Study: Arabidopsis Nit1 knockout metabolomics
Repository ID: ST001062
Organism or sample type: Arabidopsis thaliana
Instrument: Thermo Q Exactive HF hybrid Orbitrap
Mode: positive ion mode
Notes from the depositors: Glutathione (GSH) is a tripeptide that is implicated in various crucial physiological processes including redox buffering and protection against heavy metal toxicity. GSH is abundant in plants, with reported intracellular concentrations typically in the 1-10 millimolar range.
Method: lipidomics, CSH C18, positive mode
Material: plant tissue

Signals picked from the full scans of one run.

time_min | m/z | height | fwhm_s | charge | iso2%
9.16 | 149.0305 | 3.1e5 | 16 | - | -
9.16 | 1013.7944 | 3.1e5 | 2 | 1 | -
9.18 | 130.1615 | 4.4e5 | 14 | - | -
9.19 | 550.5934 | 5.6e5 | 4 | - | -
9.19 | 163.1331 | 1.8e6 | 11 | - | -
9.19 | 214.0743 | 5.9e5 | 21 | - | -
9.21 | 842.7249 | 3.1e5 | 4 | 1 | -
9.21 | 409.3835 | 4.0e5 | 4 | - | -
9.23 | 703.6226 | 5.1e5 | 3 | 1 | -
9.25 | 1155.3278 | 1.1e6 | 3 | 1 | -
9.25 | 1179.3278 | 7.1e5 | 3 | 1 | -
9.26 | 125.3660 | 3.8e6 | 3 | 3 | -
9.26 | 125.6991 | 2.7e6 | 3 | 3 | -
9.26 | 125.5911 | 1.6e6 | 3 | - | -
9.26 | 125.4801 | 1.6e6 | 3 | 3 | -
9.26 | 125.8100 | 1.5e6 | 3 | - | -
9.26 | 125.3690 | 1.5e6 | 3 | - | -
9.26 | 282.5737 | 1.3e6 | 3 | 2 | -
9.26 | 282.3240 | 1.2e6 | 3 | - | -
9.26 | 282.0739 | 1.1e6 | 3 | - | -
9.26 | 282.8235 | 8.3e5 | 3 | 2 | -
9.26 | 1129.4349 | 7.9e5 | 3 | 1 | 48
9.26 | 282.5836 | 7.5e5 | 3 | 2 | -
9.26 | 282.3339 | 7.1e5 | 4 | - | -
9.26 | 282.0839 | 6.6e5 | 3 | - | -
9.26 | 1113.2927 | 6.3e5 | 3 | 1 | 81
9.26 | 1129.1708 | 6.2e5 | 3 | 1 | -
9.26 | 282.8335 | 4.5e5 | 3 | - | -
9.26 | 1198.3927 | 3.9e5 | 4 | 1 | -
9.27 | 131.1626 | 2.3e6 | 14 | - | -
9.28 | 1137.3117 | 4.5e5 | 3 | - | -
9.28 | 830.5680 | 3.9e5 | 3 | 1 | -
9.29 | 132.1385 | 6.1e5 | 123 | - | -
9.29 | 214.1455 | 4.4e5 | 3 | - | -
9.29 | 214.0707 | 3.7e5 | 6 | - | -
9.30 | 794.6809 | 3.6e5 | 4 | 1 | -
9.31 | 787.5805 | 1.6e6 | 6 | 1 | 20
9.31 | 191.6591 | 1.4e6 | 4 | 2 | -
9.31 | 964.8349 | 1.1e6 | 3 | 1 | 29
9.31 | 191.6648 | 9.2e5 | 4 | 2 | -
9.31 | 191.9099 | 7.9e5 | 4 | - | -
9.31 | 829.5659 | 5.1e5 | 4 | - | -
9.31 | 191.9155 | 4.9e5 | 4 | - | -
9.31 | 916.6884 | 4.6e5 | 4 | - | -
9.31 | 151.0756 | 4.5e5 | 4 | - | -
9.31 | 978.8488 | 3.8e5 | 1 | - | -
9.31 | 654.6199 | 3.5e5 | 7 | - | -
9.32 | 922.7856 | 6.0e5 | 4 | 1 | -
9.32 | 492.4056 | 3.8e5 | 4 | - | -
9.32 | 957.6701 | 3.2e5 | 3 | 1 | 31
9.32 | 223.6850 | 3.1e5 | 3 | - | -
9.33 | 873.6957 | 2.1e6 | 4 | 1 | 24
9.33 | 915.6859 | 7.8e5 | 5 | - | -
9.33 | 543.4935 | 4.5e5 | 5 | - | -
9.33 | 135.0839 | 3.3e5 | 3 | - | -
9.34 | 863.6921 | 3.3e5 | 4 | 1 | -
9.34 | 881.7227 | 8.4e5 | 4 | 1 | -
9.36 | 279.1528 | 8.1e5 | 4 | - | -
9.36 | 144.1750 | 7.0e5 | 184 | - | -
9.36 | 214.1451 | 3.4e5 | 3 | - | -
9.37 | 150.0269 | 3.6e6 | 9 | - | -
9.37 | 880.7193 | 1.6e6 | 4 | - | -
9.37 | 885.6746 | 6.2e5 | 4 | 1 | 13
9.37 | 279.1455 | 5.2e5 | 20 | - | -
9.39 | 920.7721 | 8.8e5 | 3 | 1 | -
9.39 | 706.6511 | 6.7e5 | 7 | - | -
9.39 | 707.6547 | 5.1e5 | 5 | - | -
9.39 | 325.2210 | 3.2e5 | 19 | - | -
9.40 | 925.7264 | 6.2e5 | 3 | 1 | 24
9.40 | 436.3426 | 4.0e5 | 17 | 1 | -
9.40 | 999.8151 | 3.6e5 | 5 | 1 | -
9.40 | 279.1740 | 3.8e5 | 10 | - | -
9.41 | 994.8602 | 3.5e5 | 6 | 1 | -
9.42 | 214.9557 | 3.2e5 | 1 | - | -
9.42 | 214.0744 | 6.6e5 | 14 | - | -
9.45 | 142.0042 | 3.4e5 | 14 | - | -
9.47 | 213.2322 | 3.3e5 | 4 | - | -
9.47 | 214.1090 | 4.8e5 | 8 | - | -
9.47 | 214.0324 | 4.5e5 | 14 | - | -
9.49 | 214.0708 | 3.9e5 | 11 | - | -
9.50 | 130.1614 | 4.6e5 | 10 | - | -
9.54 | 722.7190 | 5.8e5 | 4 | 1 | -
9.56 | 1068.3509 | 1.1e6 | 3 | 1 | 101
9.57 | 532.5460 | 4.0e5 | 4 | 1 | -
9.57 | 1086.9219 | 3.2e5 | 4 | - | -
9.58 | 1016.8452 | 2.9e6 | 5 | 1 | 30
9.58 | 1021.8001 | 2.2e6 | 5 | 1 | 29
9.58 | 981.8074 | 4.2e5 | 5 | 1 | 36
9.58 | 369.3522 | 3.9e5 | 7 | 1 | -
9.59 | 129.1025 | 5.4e5 | 85 | - | -
9.59 | 410.7786 | 3.8e5 | 4 | - | -
9.60 | 180.1598 | 3.3e5 | 74 | - | -
9.61 | 772.6974 | 6.5e5 | 3 | 1 | 10
9.62 | 477.4462 | 4.4e5 | 3 | 1 | -
9.62 | 777.6529 | 3.4e5 | 3 | 1 | -
9.62 | 133.5902 | 6.5e5 | 4 | 3 | -
9.62 | 133.7013 | 4.7e5 | 4 | - | -
9.62 | 133.8123 | 3.3e5 | 4 | - | -
9.65 | 353.3054 | 4.8e5 | 3 | - | -
9.65 | 743.6325 | 4.4e5 | 3 | 1 | -
